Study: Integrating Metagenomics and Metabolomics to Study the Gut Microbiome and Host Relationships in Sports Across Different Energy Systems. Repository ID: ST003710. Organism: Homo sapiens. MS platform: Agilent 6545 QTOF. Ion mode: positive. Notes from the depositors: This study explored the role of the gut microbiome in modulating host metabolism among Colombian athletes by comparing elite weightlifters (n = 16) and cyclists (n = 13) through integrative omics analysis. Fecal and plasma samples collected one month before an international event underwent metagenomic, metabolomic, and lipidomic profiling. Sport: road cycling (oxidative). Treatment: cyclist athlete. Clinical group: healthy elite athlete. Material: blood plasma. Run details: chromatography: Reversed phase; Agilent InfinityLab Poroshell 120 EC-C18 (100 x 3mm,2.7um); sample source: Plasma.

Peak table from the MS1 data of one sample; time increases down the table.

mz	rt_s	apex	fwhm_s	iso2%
184.099	708	7.2e3	6	-
621.273	708	6.3e3	5	-
240.269	708	4.2e3	5	-
564.324	708	4.2e3	4	34
504.345	708	4.0e3	5	-
611.244	708	3.5e3	5	49
644.264	708	3.1e3	5	-
660.490	708	3.0e3	9	-
624.281	708	2.1e3	5	-
632.313	708	1.8e3	4	-
1096.611	708	1.6e3	7	-
1070.599	708	1.6e3	5	-
592.319	708	1.4e3	4	-
576.275	708	1.4e3	6	-
679.228	708	1.4e3	7	-
485.263	709	2.5e3	4	-
660.307	709	2.2e3	4	-
605.275	709	2.0e3	5	-
831.335	709	1.8e3	4	-
556.407	709	1.8e3	9	-
604.270	709	1.7e3	5	-
689.261	709	1.7e3	5	-
616.464	710	3.7e3	7	-
221.117	710	1.5e3	4	-
572.437	711	3.7e3	7	-
316.285	711	2.3e3	6	-
89.940	711	1.5e3	65	-
592.337	712	5.1e3	4	-
528.411	712	4.3e3	6	-
812.613	712	1.6e3	9	-
291.255	712	1.2e3	5	-
149.023	713	6.0e3	15	-
135.044	713	5.9e3	13	-
484.385	713	4.0e3	5	-
335.280	713	2.6e3	5	-
161.096	713	2.4e3	7	-
333.147	713	1.8e3	4	-
256.300	713	1.3e3	6	-
283.264	714	4.1e3	5	-
440.359	714	2.9e3	6	-
88.932	714	2.1e3	20	-
379.306	714	2.0e3	5	-
423.332	714	1.4e3	8	-
195.122	714	1.3e3	15	-
346.009	715	1.3e3	13	-
581.310	716	3.4e3	6	-
431.317	716	2.3e3	5	-
227.201	716	1.7e3	21	-
338.343	717	5.1e3	18	-
78.997	717	3.2e3	17	-
440.314	717	3.0e3	4	-
429.375	717	2.4e3	6	-
447.349	717	2.3e3	12	-
119.087	717	1.7e3	20	-
117.935	717	1.4e3	8	-
219.175	718	3.6e3	4	-
502.291	719	4.7e3	4	-
462.297	719	2.6e3	4	-
532.338	719	2.6e3	4	-
207.175	719	2.4e3	6	-
222.113	719	1.8e3	17	-
644.458	719	1.5e3	20	-
497.386	719	1.3e3	11	-
367.285	720	2.3e3	4	-
308.296	720	1.7e3	5	-
644.263	721	3.8e3	11	34
632.312	721	2.5e3	5	-
642.304	721	1.9e3	8	-
613.243	721	1.6e3	10	-
572.372	722	6.5e3	5	-
614.250	722	1.7e3	8	-
528.815	722	1.5e3	5	-
889.337	722	1.3e3	8	-
867.358	723	5.5e3	6	-
1025.691	723	5.5e3	4	-
485.264	723	5.2e3	7	-
541.330	723	4.8e3	5	-
576.275	723	3.9e3	6	-
1027.669	723	2.9e3	5	-
809.353	723	2.0e3	5	-
805.008	723	1.8e3	4	-
604.271	723	1.7e3	8	-
1094.620	723	1.7e3	4	-
626.279	723	1.7e3	7	-
775.013	723	1.5e3	6	-
959.647	723	1.4e3	4	-
782.505	723	1.3e3	5	-
1071.666	724	9.0e3	4	-
548.813	724	8.7e3	4	-
1081.658	724	7.9e3	4	30
550.315	724	7.9e3	5	-
809.488	724	7.0e3	4	-
564.325	724	6.8e3	8	31
125.000	724	6.0e3	6	-
578.276	724	5.9e3	6	51
794.013	724	5.9e3	4	-
1072.164	724	5.7e3	4	-
1087.670	724	5.2e3	6	-
1017.690	724	5.0e3	5	-
639.435	724	4.6e3	4	-
